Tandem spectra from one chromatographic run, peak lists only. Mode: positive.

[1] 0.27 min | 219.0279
m=116.073 h=42, m=131.006 h=39, m=142.127 h=37, m=148.055 h=32, m=158.112 h=37, m=161.029 h=100, m=162.029 h=30, m=163.963 h=35, m=177.005 h=32, m=177.060 h=32, m=180.055 h=32, m=212.123 h=36, m=217.140 h=31, m=217.196 h=85

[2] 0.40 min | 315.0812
m=110.068 h=15, m=120.076 h=13, m=133.080 h=14, m=173.129 h=15, m=177.008 h=13, m=183.113 h=16, m=222.039 h=13, m=227.111 h=14, m=228.087 h=14, m=241.046 h=13, m=299.145 h=14, m=303.366 h=13, m=313.128 h=14, m=315.079 h=100

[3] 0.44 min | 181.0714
m=89.025 h=37, m=110.976 h=37, m=111.054 h=50, m=122.055 h=37, m=124.054 h=41, m=129.111 h=41, m=142.992 h=39, m=155.071 h=39, m=155.995 h=40, m=160.133 h=51, m=161.046 h=41, m=165.056 h=40, m=179.010 h=38, m=181.072 h=100

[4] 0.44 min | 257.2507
m=125.008 h=40, m=138.118 h=40, m=142.115 h=39, m=144.134 h=56, m=151.093 h=42, m=171.041 h=35, m=174.057 h=48, m=183.045 h=36, m=193.118 h=43, m=203.119 h=38, m=214.160 h=46, m=229.152 h=42, m=242.152 h=100, m=243.130 h=42

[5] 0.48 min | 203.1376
m=106.990 h=30, m=114.055 h=100, m=115.023 h=29, m=121.070 h=37, m=129.113 h=40, m=145.051 h=37, m=156.985 h=30, m=162.035 h=30, m=165.012 h=40, m=167.133 h=30, m=180.130 h=37, m=185.048 h=36, m=186.074 h=30, m=203.137 h=65

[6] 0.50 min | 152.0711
m=104.040 h=29, m=105.963 h=27, m=110.061 h=48, m=110.972 h=33, m=112.027 h=30, m=116.991 h=28, m=131.010 h=31, m=144.091 h=33, m=147.141 h=25, m=152.071 h=100

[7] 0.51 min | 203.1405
m=103.066 h=44, m=114.054 h=46, m=118.068 h=37, m=130.999 h=50, m=132.102 h=42, m=132.127 h=46, m=142.064 h=46, m=157.023 h=51, m=158.133 h=55, m=161.885 h=38, m=162.075 h=71, m=184.012 h=40, m=187.214 h=37, m=188.071 h=100

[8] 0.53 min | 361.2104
m=113.076 h=58, m=140.998 h=51, m=230.119 h=100, m=234.086 h=54, m=243.126 h=43, m=254.864 h=52, m=258.134 h=56, m=260.968 h=51, m=283.129 h=48, m=287.810 h=54, m=301.021 h=49, m=310.075 h=46, m=341.231 h=45, m=361.210 h=54

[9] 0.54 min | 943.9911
m=192.896 h=54, m=205.095 h=41, m=291.087 h=42, m=308.986 h=27, m=316.086 h=42, m=344.865 h=37, m=521.191 h=27, m=584.869 h=26, m=595.165 h=49, m=693.859 h=33, m=732.998 h=26, m=736.634 h=32, m=851.068 h=29, m=944.004 h=100

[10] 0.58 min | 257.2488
m=125.099 h=49, m=127.149 h=65, m=151.114 h=64, m=152.090 h=52, m=186.880 h=62, m=195.122 h=63, m=212.053 h=51, m=217.070 h=54, m=220.210 h=54, m=225.157 h=59, m=232.075 h=54, m=239.149 h=100, m=255.026 h=65, m=255.166 h=74

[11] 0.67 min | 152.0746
m=96.050 h=36, m=110.058 h=34, m=116.993 h=49, m=119.021 h=48, m=125.124 h=30, m=150.030 h=51, m=150.114 h=53, m=152.072 h=100

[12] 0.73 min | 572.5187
m=132.003 h=35, m=235.098 h=45, m=249.947 h=18, m=253.300 h=44, m=348.920 h=33, m=369.008 h=38, m=376.199 h=38, m=474.865 h=47, m=483.302 h=46, m=500.938 h=33, m=515.108 h=34, m=515.559 h=20, m=526.513 h=100, m=559.950 h=27

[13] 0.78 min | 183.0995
m=97.976 h=17, m=105.041 h=20, m=123.040 h=20, m=126.094 h=14, m=129.115 h=21, m=130.056 h=14, m=141.952 h=14, m=141.968 h=24, m=143.931 h=14, m=154.985 h=17, m=165.089 h=18, m=181.081 h=20, m=181.170 h=15, m=183.099 h=100

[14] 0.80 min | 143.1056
m=95.059 h=19, m=105.072 h=22, m=107.086 h=22, m=109.039 h=20, m=111.104 h=25, m=112.029 h=21, m=114.094 h=25, m=120.065 h=29, m=124.126 h=24, m=125.096 h=59, m=129.117 h=40, m=138.118 h=29, m=141.096 h=18, m=143.107 h=100

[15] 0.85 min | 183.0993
m=97.968 h=15, m=101.111 h=11, m=128.982 h=10, m=140.946 h=9, m=141.055 h=11, m=141.957 h=11, m=142.960 h=11, m=159.967 h=12, m=165.055 h=13, m=165.104 h=11, m=165.998 h=13, m=181.077 h=22, m=181.167 h=12, m=183.099 h=100

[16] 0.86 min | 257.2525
m=151.898 h=34, m=180.060 h=37, m=180.999 h=34, m=196.001 h=45, m=197.081 h=38, m=211.153 h=32, m=215.972 h=44, m=226.096 h=51, m=237.012 h=41, m=238.132 h=41, m=238.231 h=44, m=239.149 h=32, m=255.261 h=40, m=257.252 h=100

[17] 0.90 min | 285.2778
m=116.971 h=85, m=155.181 h=83, m=156.082 h=100, m=164.987 h=85, m=165.163 h=86, m=184.061 h=90, m=211.185 h=17, m=223.214 h=76, m=225.067 h=22, m=245.250 h=62, m=247.243 h=55, m=257.246 h=57, m=266.267 h=78

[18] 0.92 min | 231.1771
m=107.000 h=61, m=118.088 h=61, m=132.104 h=71, m=136.928 h=62, m=157.989 h=60, m=177.060 h=76, m=180.999 h=64, m=183.117 h=100, m=184.961 h=67, m=196.171 h=61, m=216.030 h=75, m=229.085 h=89, m=229.116 h=76, m=229.164 h=76

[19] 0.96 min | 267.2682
m=118.072 h=44, m=131.006 h=47, m=140.111 h=41, m=166.113 h=54, m=173.014 h=56, m=180.063 h=53, m=205.100 h=36, m=219.065 h=41, m=221.034 h=100, m=229.014 h=53, m=229.125 h=32, m=230.156 h=32, m=249.001 h=44, m=265.135 h=40

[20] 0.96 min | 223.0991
m=120.080 h=100, m=137.065 h=32, m=137.107 h=32, m=145.000 h=27, m=163.968 h=25, m=177.100 h=26, m=180.098 h=30, m=181.827 h=27, m=183.098 h=29, m=184.986 h=32, m=196.085 h=29, m=204.105 h=25, m=221.129 h=32, m=223.103 h=40

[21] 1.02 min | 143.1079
m=107.088 h=42, m=112.993 h=35, m=118.858 h=45, m=125.099 h=44, m=134.060 h=46, m=143.109 h=100

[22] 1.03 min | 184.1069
m=97.966 h=23, m=100.957 h=100, m=110.076 h=79, m=123.998 h=66, m=141.963 h=73, m=144.994 h=96, m=149.059 h=70, m=164.961 h=46, m=167.071 h=77, m=167.104 h=75, m=167.970 h=66, m=182.135 h=77, m=184.104 h=93

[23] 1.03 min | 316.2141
m=105.028 h=83, m=123.119 h=59, m=124.970 h=66, m=132.104 h=69, m=149.059 h=80, m=149.139 h=56, m=160.044 h=58, m=228.017 h=64, m=228.975 h=73, m=246.979 h=75, m=278.982 h=62, m=299.052 h=80, m=299.253 h=78, m=316.212 h=100

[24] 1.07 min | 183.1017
m=95.049 h=28, m=98.958 h=15, m=115.964 h=25, m=126.965 h=31, m=129.111 h=33, m=136.100 h=28, m=138.132 h=36, m=141.165 h=18, m=141.956 h=40, m=151.117 h=17, m=155.066 h=25, m=181.070 h=25, m=181.091 h=27, m=183.098 h=100

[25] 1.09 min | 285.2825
m=99.059 h=37, m=125.057 h=40, m=163.151 h=34, m=167.913 h=35, m=187.162 h=35, m=193.081 h=40, m=226.934 h=45, m=227.087 h=35, m=243.051 h=42, m=243.924 h=41, m=265.063 h=38, m=283.122 h=35, m=283.176 h=45, m=285.280 h=100

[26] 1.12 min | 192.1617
m=131.015 h=40, m=145.968 h=34, m=146.033 h=100, m=146.059 h=45, m=148.952 h=62, m=149.952 h=49, m=150.970 h=33, m=150.997 h=53, m=159.099 h=32, m=159.971 h=34, m=160.950 h=34, m=167.980 h=30, m=178.961 h=30, m=190.073 h=39

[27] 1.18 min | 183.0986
m=77.077 h=16, m=97.878 h=16, m=102.092 h=19, m=120.974 h=13, m=124.052 h=18, m=126.962 h=16, m=131.985 h=15, m=138.975 h=16, m=141.957 h=30, m=145.101 h=14, m=148.081 h=19, m=178.217 h=13, m=181.070 h=48, m=183.101 h=100

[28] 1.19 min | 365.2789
m=131.070 h=78, m=133.029 h=67, m=142.120 h=70, m=160.131 h=66, m=232.162 h=100, m=263.081 h=46, m=267.056 h=78, m=277.117 h=49, m=292.923 h=81, m=314.922 h=60, m=319.285 h=64, m=319.957 h=55, m=328.125 h=46, m=329.164 h=69

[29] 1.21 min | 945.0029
m=175.051 h=78, m=212.816 h=8, m=256.142 h=100, m=344.883 h=52, m=367.868 h=55, m=445.859 h=19, m=452.683 h=34, m=568.728 h=34, m=569.958 h=55, m=612.913 h=50, m=787.341 h=59, m=831.379 h=91, m=872.960 h=37, m=945.000 h=55

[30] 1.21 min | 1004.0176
m=225.049 h=32, m=297.186 h=37, m=383.957 h=31, m=470.930 h=29, m=484.956 h=31, m=517.951 h=28, m=551.972 h=38, m=663.761 h=31, m=719.338 h=54, m=812.506 h=31, m=943.976 h=100, m=944.754 h=26, m=944.977 h=47, m=945.020 h=31

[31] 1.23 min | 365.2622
m=96.083 h=28, m=98.057 h=24, m=115.027 h=19, m=142.132 h=3, m=142.940 h=20, m=160.134 h=45, m=205.095 h=27, m=232.156 h=31, m=233.109 h=13, m=290.093 h=16, m=301.984 h=17, m=329.214 h=18, m=362.234 h=19, m=365.261 h=100

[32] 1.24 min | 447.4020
m=176.095 h=27, m=176.135 h=24, m=251.094 h=84, m=325.847 h=87, m=332.995 h=78, m=359.101 h=100, m=445.291 h=87

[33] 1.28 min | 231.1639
m=87.872 h=66, m=97.931 h=91, m=115.964 h=68, m=132.099 h=66, m=133.121 h=89, m=139.052 h=60, m=151.033 h=68, m=169.081 h=66, m=183.117 h=77, m=184.120 h=100, m=190.961 h=72, m=217.140 h=69, m=229.016 h=66, m=229.125 h=85

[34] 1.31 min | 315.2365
m=95.044 h=94, m=124.975 h=100, m=142.992 h=68, m=162.833 h=57, m=175.030 h=64, m=183.098 h=57, m=186.050 h=100, m=203.045 h=38, m=239.167 h=62, m=243.203 h=83, m=248.718 h=11, m=258.082 h=83, m=279.228 h=72, m=299.100 h=74

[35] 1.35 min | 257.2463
m=117.092 h=100, m=133.091 h=36, m=165.089 h=27, m=184.923 h=42, m=215.212 h=51, m=217.005 h=30, m=217.052 h=35, m=220.032 h=44, m=221.149 h=33, m=221.961 h=43, m=239.146 h=69, m=240.153 h=32, m=255.124 h=43, m=257.247 h=82

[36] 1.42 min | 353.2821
m=160.143 h=49, m=161.058 h=65, m=167.038 h=47, m=175.061 h=61, m=205.123 h=51, m=218.174 h=100, m=221.259 h=57, m=247.164 h=53, m=247.944 h=45, m=249.076 h=68, m=291.236 h=45, m=294.212 h=45, m=306.086 h=58, m=351.278 h=71

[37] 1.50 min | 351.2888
m=142.122 h=54, m=187.067 h=30, m=218.176 h=100, m=258.979 h=31, m=277.180 h=32, m=281.101 h=31, m=289.050 h=24, m=313.068 h=26, m=332.320 h=33, m=333.297 h=32, m=334.956 h=32, m=343.994 h=33, m=349.195 h=25, m=349.277 h=32

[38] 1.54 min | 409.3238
m=142.115 h=18, m=225.118 h=51, m=243.223 h=5, m=255.112 h=41, m=275.038 h=60, m=317.021 h=43, m=319.812 h=24, m=327.138 h=36, m=329.247 h=36, m=391.344 h=42, m=409.325 h=100

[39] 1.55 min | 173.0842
m=96.051 h=46, m=97.921 h=30, m=103.056 h=53, m=110.980 h=58, m=113.070 h=48, m=115.032 h=54, m=119.016 h=100, m=132.001 h=52, m=139.010 h=39, m=140.988 h=49, m=142.980 h=43

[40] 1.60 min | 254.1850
m=111.085 h=29, m=152.928 h=23, m=168.081 h=18, m=194.861 h=31, m=194.991 h=38, m=195.090 h=41, m=195.125 h=42, m=199.168 h=27, m=207.038 h=36, m=215.022 h=31, m=219.205 h=27, m=239.017 h=23, m=239.141 h=100, m=239.166 h=47

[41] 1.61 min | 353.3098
m=160.133 h=28, m=169.019 h=28, m=173.126 h=30, m=181.079 h=23, m=192.965 h=26, m=218.177 h=27, m=281.989 h=23, m=293.081 h=33, m=293.203 h=31, m=293.258 h=31, m=309.914 h=28, m=351.214 h=40, m=351.284 h=100, m=351.349 h=34

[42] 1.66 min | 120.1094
m=91.051 h=55, m=112.025 h=41, m=118.085 h=100

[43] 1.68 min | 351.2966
m=91.104 h=40, m=161.137 h=100, m=178.988 h=74, m=180.076 h=60, m=218.168 h=75, m=237.030 h=81, m=246.058 h=64, m=262.978 h=58, m=303.092 h=38, m=333.286 h=68

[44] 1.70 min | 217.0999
m=141.088 h=35, m=141.914 h=41, m=144.079 h=42, m=174.935 h=45, m=182.786 h=5, m=183.100 h=32, m=192.996 h=48, m=215.206 h=29, m=217.104 h=100

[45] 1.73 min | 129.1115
m=109.027 h=24, m=112.990 h=100, m=127.091 h=26

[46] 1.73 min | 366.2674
m=125.938 h=30, m=131.006 h=42, m=131.070 h=29, m=155.987 h=41, m=160.135 h=71, m=175.993 h=39, m=178.108 h=31, m=193.871 h=36, m=232.154 h=100, m=233.156 h=27, m=273.996 h=28, m=321.202 h=31, m=333.188 h=33, m=366.263 h=47

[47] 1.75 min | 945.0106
m=223.030 h=84, m=325.108 h=100, m=428.991 h=76, m=568.924 h=84, m=640.982 h=80, m=683.863 h=88, m=684.961 h=56, m=704.030 h=66, m=734.207 h=70, m=754.945 h=56, m=762.829 h=82, m=764.820 h=64, m=890.430 h=86, m=944.998 h=58

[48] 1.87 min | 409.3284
m=155.973 h=22, m=160.128 h=58, m=175.141 h=19, m=225.113 h=25, m=276.230 h=23, m=289.102 h=18, m=292.087 h=30, m=301.097 h=22, m=335.069 h=26, m=377.722 h=21, m=391.353 h=24, m=393.197 h=23, m=401.444 h=18, m=409.330 h=100

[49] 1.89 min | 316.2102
m=108.857 h=16, m=116.071 h=22, m=146.052 h=12, m=149.062 h=12, m=185.081 h=17, m=205.193 h=13, m=255.244 h=19, m=257.138 h=12, m=275.038 h=14, m=280.801 h=16, m=300.141 h=18, m=301.211 h=16, m=314.203 h=14, m=316.215 h=100

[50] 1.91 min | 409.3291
m=146.064 h=26, m=151.041 h=21, m=160.134 h=24, m=204.094 h=27, m=210.076 h=27, m=217.094 h=25, m=218.168 h=22, m=225.107 h=21, m=267.177 h=24, m=319.186 h=23, m=339.216 h=20, m=362.186 h=21, m=407.351 h=21, m=409.329 h=100

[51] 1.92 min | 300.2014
m=115.034 h=23, m=133.084 h=23, m=137.058 h=100, m=181.170 h=31, m=206.866 h=26, m=213.081 h=22, m=229.156 h=25, m=239.079 h=22, m=257.247 h=19, m=258.237 h=22, m=261.190 h=24, m=268.060 h=23, m=271.823 h=23, m=283.180 h=31

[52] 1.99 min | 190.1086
m=107.085 h=39, m=109.102 h=42, m=115.053 h=50, m=116.026 h=41, m=119.003 h=43, m=130.090 h=51, m=144.104 h=100, m=146.980 h=42, m=147.081 h=33, m=162.086 h=38, m=166.987 h=58, m=172.099 h=45, m=188.000 h=38, m=188.128 h=33

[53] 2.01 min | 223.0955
m=77.959 h=22, m=119.843 h=21, m=129.159 h=17, m=141.959 h=13, m=161.034 h=13, m=170.082 h=20, m=182.948 h=17, m=182.977 h=16, m=196.130 h=15, m=197.017 h=13, m=202.057 h=20, m=207.064 h=11, m=221.080 h=18, m=223.095 h=100

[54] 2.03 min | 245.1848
m=98.057 h=95, m=130.049 h=58, m=145.017 h=95, m=165.020 h=74, m=173.040 h=97, m=183.096 h=100, m=199.179 h=77, m=207.107 h=93, m=207.170 h=97, m=211.124 h=60, m=217.992 h=68, m=225.053 h=65, m=227.114 h=84, m=243.185 h=81

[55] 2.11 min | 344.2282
m=123.042 h=26, m=133.085 h=19, m=134.108 h=23, m=153.054 h=46, m=165.061 h=20, m=181.058 h=19, m=185.083 h=93, m=187.106 h=21, m=284.189 h=20, m=302.020 h=23, m=327.202 h=100, m=329.118 h=20, m=337.134 h=23, m=344.227 h=48

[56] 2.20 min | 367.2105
m=120.085 h=86, m=137.060 h=49, m=182.082 h=49, m=223.092 h=58, m=227.129 h=50, m=239.063 h=53, m=303.009 h=55, m=305.020 h=52, m=320.104 h=64, m=324.199 h=68, m=343.758 h=49, m=365.149 h=100, m=365.154 h=59, m=367.206 h=49

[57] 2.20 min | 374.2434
m=155.104 h=75, m=195.136 h=70, m=220.987 h=67, m=285.273 h=71, m=314.185 h=64, m=328.115 h=81, m=339.223 h=77, m=343.123 h=100, m=344.190 h=58, m=355.227 h=61, m=355.884 h=61, m=357.109 h=59, m=357.207 h=97, m=374.240 h=58

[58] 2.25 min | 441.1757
m=136.074 h=25, m=152.068 h=33, m=213.130 h=22, m=215.122 h=20, m=225.094 h=24, m=236.969 h=21, m=242.004 h=20, m=273.124 h=21, m=349.136 h=19, m=372.195 h=24, m=412.402 h=31, m=434.278 h=27, m=439.194 h=40, m=441.171 h=100

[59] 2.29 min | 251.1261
m=130.997 h=22, m=141.055 h=22, m=148.996 h=25, m=160.020 h=22, m=170.092 h=20, m=179.967 h=20, m=184.099 h=23, m=201.150 h=18, m=207.135 h=18, m=210.061 h=22, m=221.029 h=19, m=233.137 h=18, m=243.145 h=17, m=251.125 h=100

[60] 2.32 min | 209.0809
m=98.012 h=35, m=100.967 h=24, m=107.084 h=41, m=117.027 h=39, m=135.092 h=50, m=149.071 h=20, m=157.982 h=46, m=167.970 h=37, m=168.965 h=49, m=169.047 h=37, m=175.022 h=60, m=207.098 h=42, m=209.078 h=100

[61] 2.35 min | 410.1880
m=137.109 h=47, m=139.092 h=52, m=209.084 h=54, m=217.038 h=58, m=229.122 h=47, m=233.067 h=49, m=237.141 h=46, m=279.019 h=47, m=293.097 h=51, m=329.096 h=60, m=391.143 h=47, m=392.388 h=63, m=408.154 h=66, m=410.183 h=100

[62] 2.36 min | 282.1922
m=117.126 h=36, m=153.125 h=39, m=169.120 h=44, m=175.146 h=39, m=181.047 h=36, m=181.093 h=36, m=196.197 h=45, m=201.006 h=36, m=207.107 h=39, m=234.153 h=45, m=236.146 h=44, m=251.131 h=39, m=265.168 h=79, m=282.194 h=100

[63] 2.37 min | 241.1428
m=118.072 h=49, m=132.106 h=60, m=164.088 h=54, m=170.970 h=93, m=177.108 h=51, m=200.245 h=50, m=205.124 h=62, m=207.071 h=49, m=221.061 h=48, m=222.086 h=63, m=223.131 h=53, m=225.123 h=100, m=239.090 h=86, m=239.121 h=56

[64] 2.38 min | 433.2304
m=133.074 h=24, m=139.051 h=24, m=151.054 h=22, m=154.975 h=21, m=217.053 h=22, m=219.136 h=22, m=231.168 h=40, m=257.147 h=20, m=282.163 h=22, m=284.123 h=78, m=285.123 h=30, m=302.134 h=100, m=303.130 h=34, m=384.138 h=24

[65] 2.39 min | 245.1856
m=101.060 h=43, m=115.055 h=49, m=132.108 h=50, m=132.904 h=36, m=168.993 h=43, m=191.115 h=53, m=196.066 h=46, m=197.133 h=72, m=198.114 h=44, m=211.132 h=100, m=214.043 h=43, m=229.118 h=37, m=243.136 h=36, m=245.188 h=37

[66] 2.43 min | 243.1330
m=122.060 h=32, m=132.102 h=30, m=151.071 h=29, m=163.116 h=32, m=169.083 h=28, m=179.109 h=36, m=181.117 h=29, m=191.159 h=30, m=197.125 h=57, m=199.126 h=35, m=207.141 h=36, m=223.143 h=30, m=225.047 h=37, m=241.144 h=100

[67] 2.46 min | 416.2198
m=132.101 h=86, m=154.067 h=58, m=157.105 h=45, m=199.126 h=54, m=273.160 h=48, m=279.143 h=45, m=350.669 h=45, m=355.063 h=55, m=382.996 h=45, m=398.117 h=46, m=406.179 h=45, m=407.700 h=46, m=408.903 h=52, m=416.219 h=100

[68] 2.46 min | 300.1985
m=132.079 h=26, m=145.068 h=25, m=185.059 h=24, m=193.148 h=25, m=202.111 h=29, m=240.245 h=24, m=241.108 h=26, m=245.949 h=26, m=253.117 h=26, m=263.143 h=26, m=273.108 h=24, m=281.251 h=27, m=289.134 h=35, m=300.200 h=100

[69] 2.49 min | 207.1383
m=107.087 h=30, m=117.036 h=57, m=145.027 h=35, m=146.095 h=31, m=148.094 h=47, m=149.093 h=27, m=171.085 h=47, m=186.051 h=21, m=188.022 h=45, m=189.120 h=27, m=191.184 h=10, m=205.088 h=100, m=205.127 h=13, m=207.136 h=45

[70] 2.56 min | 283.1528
m=106.115 h=23, m=109.098 h=17, m=130.087 h=18, m=162.080 h=18, m=183.099 h=19, m=208.110 h=16, m=225.172 h=22, m=227.096 h=20, m=251.085 h=41, m=264.145 h=21, m=265.142 h=27, m=266.137 h=17, m=281.137 h=61, m=283.151 h=100

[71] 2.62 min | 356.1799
m=135.087 h=13, m=144.111 h=13, m=235.022 h=13, m=253.006 h=12, m=266.027 h=14, m=269.165 h=14, m=272.325 h=15, m=276.161 h=13, m=299.066 h=18, m=309.228 h=18, m=341.059 h=16, m=345.210 h=14, m=354.290 h=13, m=356.177 h=100

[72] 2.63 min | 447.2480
m=115.047 h=58, m=118.154 h=62, m=159.090 h=48, m=160.133 h=46, m=181.095 h=49, m=288.145 h=46, m=298.139 h=100, m=316.146 h=64, m=334.202 h=53, m=364.165 h=52, m=388.138 h=48, m=413.114 h=63, m=429.226 h=47, m=445.288 h=49

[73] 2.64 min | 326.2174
m=99.043 h=10, m=131.033 h=11, m=133.083 h=22, m=147.043 h=23, m=157.030 h=11, m=162.108 h=11, m=177.109 h=13, m=178.112 h=11, m=203.074 h=10, m=233.076 h=10, m=291.128 h=10, m=308.189 h=10, m=310.054 h=10, m=326.218 h=100

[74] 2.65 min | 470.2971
m=166.093 h=61, m=225.107 h=48, m=227.192 h=44, m=229.157 h=54, m=231.057 h=56, m=242.149 h=100, m=243.158 h=49, m=267.154 h=69, m=365.689 h=63, m=424.108 h=44, m=428.236 h=45, m=443.941 h=55, m=468.253 h=56, m=468.753 h=60

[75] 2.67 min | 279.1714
m=103.061 h=47, m=116.063 h=70, m=120.081 h=100, m=131.074 h=44, m=133.099 h=54, m=163.075 h=43, m=171.132 h=60, m=187.019 h=55, m=193.992 h=46, m=230.042 h=50, m=233.167 h=49, m=257.262 h=51, m=262.072 h=47, m=277.151 h=50

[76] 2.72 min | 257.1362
m=111.008 h=23, m=114.946 h=22, m=116.963 h=21, m=125.097 h=22, m=183.875 h=23, m=206.083 h=23, m=219.104 h=18, m=222.036 h=24, m=224.066 h=21, m=235.089 h=22, m=237.138 h=18, m=240.157 h=19, m=255.128 h=24, m=257.137 h=100

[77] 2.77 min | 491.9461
m=129.102 h=53, m=180.095 h=33, m=213.102 h=33, m=225.080 h=44, m=238.092 h=36, m=277.116 h=45, m=279.133 h=40, m=295.134 h=39, m=312.269 h=35, m=313.143 h=51, m=315.160 h=50, m=488.822 h=34, m=489.147 h=35, m=491.948 h=100

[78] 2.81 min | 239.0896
m=94.063 h=37, m=125.060 h=33, m=126.103 h=32, m=132.959 h=32, m=139.112 h=30, m=153.017 h=29, m=189.024 h=30, m=192.096 h=35, m=193.151 h=34, m=221.115 h=31, m=223.117 h=33, m=237.112 h=39, m=237.149 h=31, m=239.091 h=100

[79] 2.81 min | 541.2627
m=203.801 h=21, m=219.105 h=26, m=244.167 h=19, m=406.179 h=18, m=451.499 h=17, m=484.936 h=18, m=507.508 h=18, m=515.510 h=15, m=526.964 h=17, m=532.300 h=21, m=538.318 h=17, m=539.210 h=16, m=539.255 h=27, m=541.258 h=100

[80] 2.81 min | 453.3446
m=115.089 h=20, m=132.104 h=21, m=141.074 h=22, m=158.110 h=25, m=181.049 h=57, m=207.124 h=23, m=209.085 h=41, m=227.092 h=35, m=306.111 h=21, m=395.066 h=21, m=403.204 h=21, m=425.252 h=21, m=435.339 h=33, m=453.346 h=100

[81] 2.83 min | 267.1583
m=155.104 h=8, m=161.094 h=7, m=173.066 h=7, m=199.078 h=8, m=204.973 h=6, m=221.027 h=13, m=224.042 h=8, m=234.159 h=8, m=249.113 h=11, m=250.130 h=7, m=251.157 h=7, m=262.914 h=7, m=265.139 h=23, m=267.157 h=100

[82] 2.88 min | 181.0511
m=105.076 h=9, m=111.010 h=11, m=113.023 h=14, m=113.963 h=11, m=115.023 h=11, m=121.101 h=11, m=123.011 h=27, m=138.029 h=12, m=141.956 h=10, m=142.949 h=13, m=153.053 h=11, m=163.073 h=12, m=165.053 h=11, m=181.050 h=100

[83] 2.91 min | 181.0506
m=108.024 h=10, m=110.033 h=10, m=123.009 h=8, m=124.055 h=9, m=125.056 h=10, m=130.869 h=8, m=133.069 h=9, m=137.021 h=9, m=141.961 h=14, m=151.007 h=10, m=153.043 h=8, m=154.057 h=9, m=161.056 h=8, m=181.050 h=100

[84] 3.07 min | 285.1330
m=142.980 h=8, m=161.028 h=8, m=167.110 h=8, m=184.107 h=11, m=211.095 h=8, m=213.118 h=11, m=225.229 h=9, m=226.075 h=8, m=239.140 h=8, m=253.138 h=9, m=269.018 h=8, m=283.119 h=11, m=283.150 h=14, m=285.130 h=100

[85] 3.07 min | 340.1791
m=133.087 h=10, m=181.059 h=7, m=188.098 h=7, m=221.138 h=7, m=297.111 h=7, m=307.159 h=7, m=307.676 h=8, m=316.231 h=8, m=329.183 h=21, m=329.690 h=11, m=329.883 h=8, m=330.189 h=14, m=337.674 h=18, m=340.177 h=100

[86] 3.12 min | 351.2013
m=155.100 h=36, m=166.090 h=26, m=188.102 h=36, m=210.116 h=38, m=221.139 h=26, m=232.129 h=31, m=243.152 h=28, m=265.163 h=29, m=310.090 h=53, m=340.209 h=100, m=340.712 h=72, m=341.207 h=24, m=348.725 h=32, m=351.199 h=88

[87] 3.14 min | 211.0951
m=125.055 h=8, m=135.043 h=7, m=135.104 h=7, m=137.098 h=7, m=149.062 h=7, m=159.841 h=7, m=167.071 h=7, m=174.110 h=7, m=177.056 h=15, m=178.071 h=8, m=188.983 h=9, m=193.159 h=7, m=209.079 h=19, m=211.093 h=100

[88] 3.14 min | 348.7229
m=102.064 h=39, m=133.087 h=52, m=166.095 h=58, m=177.112 h=43, m=188.111 h=64, m=199.126 h=61, m=209.046 h=44, m=210.119 h=36, m=221.142 h=40, m=231.063 h=34, m=296.097 h=34, m=310.084 h=60, m=340.206 h=100, m=340.721 h=36

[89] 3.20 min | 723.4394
m=112.107 h=44, m=177.113 h=50, m=181.053 h=100, m=221.138 h=66, m=251.126 h=42, m=343.098 h=52, m=361.141 h=38, m=573.356 h=53, m=586.651 h=47, m=601.728 h=40, m=626.693 h=40, m=669.924 h=57, m=720.435 h=47, m=723.439 h=98

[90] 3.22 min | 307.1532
m=105.875 h=17, m=118.091 h=12, m=120.994 h=13, m=123.080 h=14, m=167.087 h=11, m=187.038 h=13, m=204.947 h=14, m=229.131 h=11, m=247.124 h=17, m=266.127 h=14, m=291.104 h=12, m=291.193 h=16, m=305.124 h=12, m=307.151 h=100

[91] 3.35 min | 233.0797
m=112.063 h=8, m=118.078 h=8, m=121.101 h=8, m=133.096 h=11, m=151.021 h=8, m=153.105 h=9, m=175.147 h=29, m=179.084 h=9, m=192.171 h=10, m=192.982 h=10, m=194.056 h=10, m=212.062 h=8, m=223.256 h=10, m=233.078 h=100

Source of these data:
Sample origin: Homo sapiens
Mass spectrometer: maXis
Preparation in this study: Moist swabs (50% ethanol), extracted in ethanol-water (1:1); reverse-phase C18 LC, ESI positive, Bruker maXis Impact MS/MS.
Study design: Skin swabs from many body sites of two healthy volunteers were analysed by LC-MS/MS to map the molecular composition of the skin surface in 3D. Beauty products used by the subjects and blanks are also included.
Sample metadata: clinical group: healthy; extract: ethanol-water (1:1); method: electrospray ionization (positive), C18 reverse phase, maXis Impact; material: skin swab
Dataset: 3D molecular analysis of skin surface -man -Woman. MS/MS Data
